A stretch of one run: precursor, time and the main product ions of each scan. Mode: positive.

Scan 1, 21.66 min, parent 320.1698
minor [4-15%]: [262.779 242.142 100.986 188.902 100.094 108.052 107.072 125.056 148.868 111.030 246.088 263.007 297.860 246.933 187.198]
major [15-50%]: [202.904 189.042]
dominant [>50%]: [100.045]

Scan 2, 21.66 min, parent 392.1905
major [15-50%]: [214.079 169.044 264.141 288.876 242.077 119.087 253.105 131.087 313.842 198.883 240.872 185.095 196.079]
dominant [>50%]: [121.061 140.950 100.045 136.057 269.165]

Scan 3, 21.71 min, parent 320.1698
trace [<4%]: [116.924]
minor [4-15%]: [149.908 121.029 220.907 126.887 211.141 182.906 153.918 120.961 256.127 139.080 146.092 144.915 114.977 123.887]
major [15-50%]: [160.905 116.053]
dominant [>50%]: [100.049]

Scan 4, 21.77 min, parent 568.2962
trace [<4%]: [466.860]
minor [4-15%]: [203.041 153.105 138.098 102.071 195.115 294.167 250.981 210.115]
major [15-50%]: [126.065]
dominant [>50%]: [100.047]

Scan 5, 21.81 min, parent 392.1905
minor [4-15%]: [211.103 215.858]
major [15-50%]: [121.061 237.113 128.876 235.106 128.063 107.045 208.085 210.101 108.050 242.084 120.076 221.099 316.010 187.067 172.933]
dominant [>50%]: [100.046]

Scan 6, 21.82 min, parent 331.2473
minor [4-15%]: [199.027 172.870 185.131 160.862 196.123 172.910]
major [15-50%]: [261.890 107.089 152.903 148.859 170.092 209.147 214.855 109.062 144.083 119.093]
dominant [>50%]: [232.866 131.079]

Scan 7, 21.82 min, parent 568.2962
minor [4-15%]: [125.071 435.217 168.075 226.847 328.823]
major [15-50%]: [157.088 286.790 170.129 228.892 375.125 258.870 346.902 314.943 495.162]
dominant [>50%]: [100.043 117.055 263.090 171.068]

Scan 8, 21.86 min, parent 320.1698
minor [4-15%]: [147.043 202.905 145.101 109.121 114.998 158.931 100.985 120.953 100.008 102.097 102.060 188.919 168.928 215.862]
major [15-50%]: [240.830 111.890 127.061]
dominant [>50%]: [100.045]

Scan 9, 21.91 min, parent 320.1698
minor [4-15%]: [198.926 115.991 136.920 164.920 101.050 131.086 100.105 217.243 244.875 163.819 143.088 220.904]
major [15-50%]: [202.906 154.934 125.058 213.850 258.776]
dominant [>50%]: [100.047]

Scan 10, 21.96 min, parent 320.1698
minor [4-15%]: [132.898 125.060 183.898 199.929 136.055 171.067 121.069 159.886 184.911 148.105 220.846 128.978 107.103 131.886]
major [15-50%]: [107.045 128.941 144.917]
dominant [>50%]: [100.045]

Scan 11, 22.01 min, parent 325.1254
minor [4-15%]: [262.946 122.958 209.947 147.017 244.889 233.195 101.958 249.929 187.882]
major [15-50%]: [115.050 140.908 265.024 202.915 144.916 123.081 160.957 196.125]
dominant [>50%]: [191.952]

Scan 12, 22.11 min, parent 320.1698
minor [4-15%]: [151.043 154.926 140.951 203.942 216.191 125.120 101.090 106.080 147.157]
major [15-50%]: [184.890 101.057 141.912]
dominant [>50%]: [100.046 125.057 202.905 172.899]

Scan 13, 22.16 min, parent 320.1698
minor [4-15%]: [214.861 126.060 194.104 285.178 118.055 164.873 292.156 120.945 147.074 277.718 113.997]
major [15-50%]: [202.908 173.129 132.960 101.051 217.104 113.960]
dominant [>50%]: [100.047]

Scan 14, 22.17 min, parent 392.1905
minor [4-15%]: [215.861 115.004 216.887 302.820 235.963 242.866 378.091 280.898]
major [15-50%]: [285.776 112.987 212.913 124.940 180.911 232.072 118.920 136.932 123.055]
dominant [>50%]: [100.049]

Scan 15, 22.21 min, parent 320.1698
minor [4-15%]: [120.084 169.061 156.966 160.081 120.957 224.878 160.096 164.802 123.073]
major [15-50%]: [200.910 100.096 173.863 203.035 143.034 161.886 112.904]
dominant [>50%]: [100.046 202.907]

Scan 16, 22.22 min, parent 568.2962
minor [4-15%]: [155.979 156.039 250.104 246.899 274.823 280.861 100.109 172.047 520.265]
major [15-50%]: [242.084 215.131 109.095 125.054 388.790 215.025 269.090]
dominant [>50%]: [143.069 100.049]

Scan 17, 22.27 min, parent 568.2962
minor [4-15%]: [524.140 215.847 101.048 330.974 229.216 325.114 298.727 177.065 338.793]
major [15-50%]: [298.091 127.122 430.083 125.063 166.076 226.101]
dominant [>50%]: [100.047 269.088 224.171]

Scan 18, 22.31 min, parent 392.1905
trace [<4%]: [121.939]
minor [4-15%]: [232.862 300.882 284.033 303.795 241.960 252.092 279.121 136.930 234.062 283.010 142.918]
major [15-50%]: [268.865 150.949 111.083 258.867 136.016]
dominant [>50%]: [100.045]

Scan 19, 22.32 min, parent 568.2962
trace [<4%]: [271.017 101.919]
minor [4-15%]: [357.924 360.023 187.076 116.034 165.050 301.887 196.988 113.066 543.255 102.068 125.065]
major [15-50%]: [174.983 242.078 101.045 209.078]
dominant [>50%]: [100.047]

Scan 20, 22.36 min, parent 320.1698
minor [4-15%]: [220.917 129.072 113.971 167.994 276.806 155.067 303.885 100.120 214.862]
major [15-50%]: [243.141 131.077 125.063 142.076 111.034 104.047 177.050]
dominant [>50%]: [100.045 115.088]

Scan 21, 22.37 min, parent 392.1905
minor [4-15%]: [125.057 296.841 228.150 247.034 215.863 284.690 271.981 174.073 294.845]
major [15-50%]: [136.926 158.032 286.789 188.852 174.961]
dominant [>50%]: [100.046 136.061 150.057 269.805]

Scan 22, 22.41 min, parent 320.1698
trace [<4%]: [125.104]
minor [4-15%]: [184.886 140.947 145.013 169.095 116.926 169.118 100.088 101.054 107.889 102.933 108.100 222.183]
major [15-50%]: [202.904 161.051 125.056 156.892]
dominant [>50%]: [100.046]

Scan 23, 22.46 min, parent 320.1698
minor [4-15%]: [147.122 268.905 201.118 163.105 212.886 164.151 101.008 197.140 212.850 150.082 267.747 147.170]
major [15-50%]: [163.030 188.915 115.057]
dominant [>50%]: [100.044 126.057 125.053]

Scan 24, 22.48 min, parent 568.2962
minor [4-15%]: [331.745 100.106 261.099 138.072 143.119 511.204 347.873 207.798 183.849 264.842]
major [15-50%]: [259.094 347.796 125.057 403.727]
dominant [>50%]: [143.064 100.047 117.050 171.062]

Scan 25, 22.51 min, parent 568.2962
minor [4-15%]: [363.877 154.067 387.183 465.051 393.776]
major [15-50%]: [121.102 143.065 141.052 414.847 513.203 247.983 185.121 277.120 150.101 101.040]
dominant [>50%]: [100.045 171.061 179.074]

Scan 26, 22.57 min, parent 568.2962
trace [<4%]: [379.154 263.073]
minor [4-15%]: [146.031 284.160 485.208 424.904 266.830 125.856 103.071 143.066 220.123 103.972 135.065 331.071]
major [15-50%]: [162.083]
dominant [>50%]: [100.046]

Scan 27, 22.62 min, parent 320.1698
minor [4-15%]: [197.024 250.119 218.889 128.957 215.123 129.943 173.074 174.868 253.717 312.792]
major [15-50%]: [101.044 150.895 157.092 202.907 140.911 141.062 178.117]
dominant [>50%]: [100.046]

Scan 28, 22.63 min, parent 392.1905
minor [4-15%]: [346.789 111.908 274.864 215.866 228.952 232.868 134.905 220.993 182.904 178.048 132.072]
major [15-50%]: [149.020 166.948 182.867 235.804 136.057 129.069]
dominant [>50%]: [100.046]

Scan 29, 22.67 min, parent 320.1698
minor [4-15%]: [230.879 128.062 186.913 182.881 128.942 173.080 264.867 171.064 100.113 132.858 248.870 148.902 172.952 252.870]
major [15-50%]: [161.055 125.058 121.062]
dominant [>50%]: [100.046]

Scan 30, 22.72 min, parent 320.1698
minor [4-15%]: [184.893 185.874 140.939 133.054 100.111 132.919 151.959 101.116 260.990]
major [15-50%]: [126.052 198.923 126.937 232.865 125.054 140.903]
dominant [>50%]: [100.047 202.905 101.050]

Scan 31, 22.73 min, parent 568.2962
minor [4-15%]: [143.087 224.099 292.000 101.066 144.088 286.087 510.213 399.797 305.303]
major [15-50%]: [337.116 228.043 323.082 183.068 204.006 224.049 259.142 191.145]
dominant [>50%]: [100.044]

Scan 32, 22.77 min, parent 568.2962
minor [4-15%]: [314.793 314.018 401.169 267.700 100.100 405.123]
major [15-50%]: [154.049 113.059 502.253 305.095 320.041 331.132 418.121 143.074 161.886 140.063]
dominant [>50%]: [100.049 101.049]

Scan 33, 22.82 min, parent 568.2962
trace [<4%]: [101.043]
minor [4-15%]: [504.150 295.111 100.006 231.118 229.131 414.776 514.194 513.206 378.934 269.137 173.167 457.200 312.837 125.071 183.116]
dominant [>50%]: [100.049]

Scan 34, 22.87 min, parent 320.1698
minor [4-15%]: [117.071 132.071 177.006]
major [15-50%]: [148.924 184.901 202.910 100.930 171.056 224.073 145.098 140.923 140.961 125.126 159.899]
dominant [>50%]: [125.094 126.049 194.891 100.053]

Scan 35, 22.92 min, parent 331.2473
major [15-50%]: [119.085 107.086 133.099 125.095 109.100 214.858 111.077 188.159 158.065 139.107 177.129 109.064 175.920 258.863 124.936]
dominant [>50%]: [121.103 105.071 120.082]

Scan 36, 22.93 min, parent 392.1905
trace [<4%]: [151.931 289.688 232.948 185.194]
minor [4-15%]: [211.079 232.884 199.063 335.200 125.016 215.902 174.897]
major [15-50%]: [176.024 101.044 136.058 135.981 215.857 185.087]
dominant [>50%]: [100.046]

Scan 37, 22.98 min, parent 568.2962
trace [<4%]: [243.036]
minor [4-15%]: [151.080 419.052 363.117 100.015 260.138 392.801 342.952 365.703]
major [15-50%]: [153.054 123.040 305.065 295.163 182.084 404.953 392.762]
dominant [>50%]: [100.047 117.052]

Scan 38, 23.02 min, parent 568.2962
trace [<4%]: [457.147 326.009]
minor [4-15%]: [149.057 325.933 125.058 163.110 445.717 309.847 288.693 344.829 143.070 214.071 205.043 409.666 355.128 190.979]
major [15-50%]: [165.094]
dominant [>50%]: [100.049]

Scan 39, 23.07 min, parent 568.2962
trace [<4%]: [100.104 367.027 100.926]
minor [4-15%]: [223.070 102.023 262.894 436.168 125.055 395.193 316.985 101.051 388.952]
major [15-50%]: [212.914 189.915]
dominant [>50%]: [100.046]

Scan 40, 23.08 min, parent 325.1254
minor [4-15%]: [108.053 173.045 134.907 313.734 213.021 316.773 240.952]
major [15-50%]: [129.034 222.041 140.911 129.942 292.070 220.930]
dominant [>50%]: [172.930 172.867 208.203 131.044 214.859]

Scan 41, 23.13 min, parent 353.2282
major [15-50%]: [121.080 139.023 165.872 202.902 305.155 150.092 107.088 136.890 335.791 152.998 197.855 207.079 190.078 142.071]
dominant [>50%]: [220.921 301.171 276.831 156.888]

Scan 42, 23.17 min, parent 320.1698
minor [4-15%]: [140.926 144.048 217.120 217.154 100.105 229.121 198.936 125.151 173.090 249.891 214.862]
major [15-50%]: [131.088 202.907 101.045 120.880 212.089]
dominant [>50%]: [100.045 125.059]

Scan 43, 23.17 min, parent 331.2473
major [15-50%]: [131.901 215.853 166.922 134.888 178.946 135.115 136.079 109.098 122.107 138.045]
dominant [>50%]: [121.101 214.856 105.074 232.869 107.089 128.074 111.075 119.087]

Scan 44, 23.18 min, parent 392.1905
minor [4-15%]: [117.837 136.056]
major [15-50%]: [101.048 274.924 202.928 136.926 130.879 213.082 232.867 146.933 107.017 213.118 189.123 178.034 350.983]
dominant [>50%]: [100.047 108.044 274.841]

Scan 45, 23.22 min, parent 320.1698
minor [4-15%]: [101.053 183.903 215.858 268.792 130.887 109.066 146.996 157.000 217.135 125.864 130.925]
major [15-50%]: [105.069 191.076 184.902 202.904 132.910 213.849]
dominant [>50%]: [100.045]

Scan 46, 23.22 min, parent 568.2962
minor [4-15%]: [217.012 395.149 159.099 117.055 291.142 256.865 161.080 535.250 100.008 143.067 220.063 213.073 345.032 565.758]
major [15-50%]: [312.149 285.088 360.844]
dominant [>50%]: [100.049]

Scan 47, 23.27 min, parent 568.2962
trace [<4%]: [101.078 379.796 427.378]
minor [4-15%]: [113.058 116.071 313.110 433.926 184.085 327.138 336.801 551.247 238.054 232.084]
major [15-50%]: [185.126 171.065]
dominant [>50%]: [100.048]

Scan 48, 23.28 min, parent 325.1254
minor [4-15%]: [124.992 113.005 110.055 118.929 246.753 254.118 199.151 121.080 141.021]
major [15-50%]: [220.917 112.969 240.150]
dominant [>50%]: [120.944 202.907 124.911 123.084]

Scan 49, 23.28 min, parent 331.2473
minor [4-15%]: [216.902 152.934]
major [15-50%]: [134.890 138.094 238.885 151.038 156.889 167.865 150.902 306.994 136.939 109.098 229.087 145.104]
dominant [>50%]: [105.070 214.862 232.878 152.900]

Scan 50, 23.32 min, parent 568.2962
trace [<4%]: [195.874 306.139 133.096 101.098 533.923 531.996]
minor [4-15%]: [227.135 129.110 269.124 100.109 187.111 371.193 409.101 370.162]
major [15-50%]: [325.122]
dominant [>50%]: [100.048]

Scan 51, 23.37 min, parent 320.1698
minor [4-15%]: [101.048 150.908 183.912 200.924 132.954 140.956 100.104]
major [15-50%]: [125.058 255.981 202.908 215.869 108.959 201.101 184.903 238.867 240.844 200.891]
dominant [>50%]: [100.046]

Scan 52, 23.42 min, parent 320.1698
trace [<4%]: [115.085 214.847]
minor [4-15%]: [200.916 115.050 154.969 286.852 125.056 102.938 100.111 172.915 118.916 186.910]
major [15-50%]: [202.906 172.064 101.058 172.882]
dominant [>50%]: [100.048]

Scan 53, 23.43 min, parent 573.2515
trace [<4%]: [361.143 253.095 352.859 457.202 299.100 162.914]
minor [4-15%]: [344.139 502.232 325.113 113.053 281.117 241.063 226.994]
major [15-50%]: [501.229 271.119]
dominant [>50%]: [573.249 343.131]

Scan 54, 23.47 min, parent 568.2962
trace [<4%]: [401.112 117.050 265.068 171.122]
minor [4-15%]: [101.050 217.101 161.058 165.115 411.889 100.101 143.069 211.066 116.072 101.099 402.836 273.068]
dominant [>50%]: [100.048]

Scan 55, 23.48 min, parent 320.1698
trace [<4%]: [312.953]
minor [4-15%]: [101.046 210.921 118.971 225.903 172.869 171.057 192.935 109.060 220.922 183.841 260.135 219.145]
major [15-50%]: [250.816 184.939 107.081 177.948]
dominant [>50%]: [100.045]

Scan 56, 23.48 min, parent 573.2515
trace [<4%]: [208.114 271.127 127.073 502.226 253.115 344.411 343.251 144.090 115.031 332.095 204.222 345.313 457.223]
minor [4-15%]: [205.095 344.136 501.227]
major [15-50%]: [343.136]
dominant [>50%]: [573.250]

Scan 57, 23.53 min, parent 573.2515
trace [<4%]: [469.118 308.063 212.095 273.113 429.206 343.213 412.793 325.107]
minor [4-15%]: [344.142 352.394 289.110 345.139 253.101 310.001 136.075]
major [15-50%]: [343.137 501.230]
dominant [>50%]: [573.251]

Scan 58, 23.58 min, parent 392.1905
minor [4-15%]: [155.072 216.900 379.359 210.908 213.266 302.143]
major [15-50%]: [231.855 200.863 179.036 139.034 155.039 107.075 101.042 163.089 157.087 185.047]
dominant [>50%]: [100.048 173.879]

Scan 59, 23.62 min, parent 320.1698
minor [4-15%]: [202.906 100.110 100.995 131.929 277.155]
major [15-50%]: [182.911 101.055 139.957 106.052 100.077 125.063 158.077 162.896 153.062 159.893 162.929]
dominant [>50%]: [100.046 214.862]

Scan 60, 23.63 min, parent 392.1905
minor [4-15%]: [119.088 169.017 311.359 286.780 247.875 151.058 155.072 192.816 192.786]
major [15-50%]: [108.046 178.043 298.843 229.848 232.898]
dominant [>50%]: [100.049 150.909 157.102 136.067]

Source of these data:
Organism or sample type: Homo sapiens
Instrument: 6530 QTOF
This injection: time: 2 h
Data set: sildenafil human invitro metabolites as time
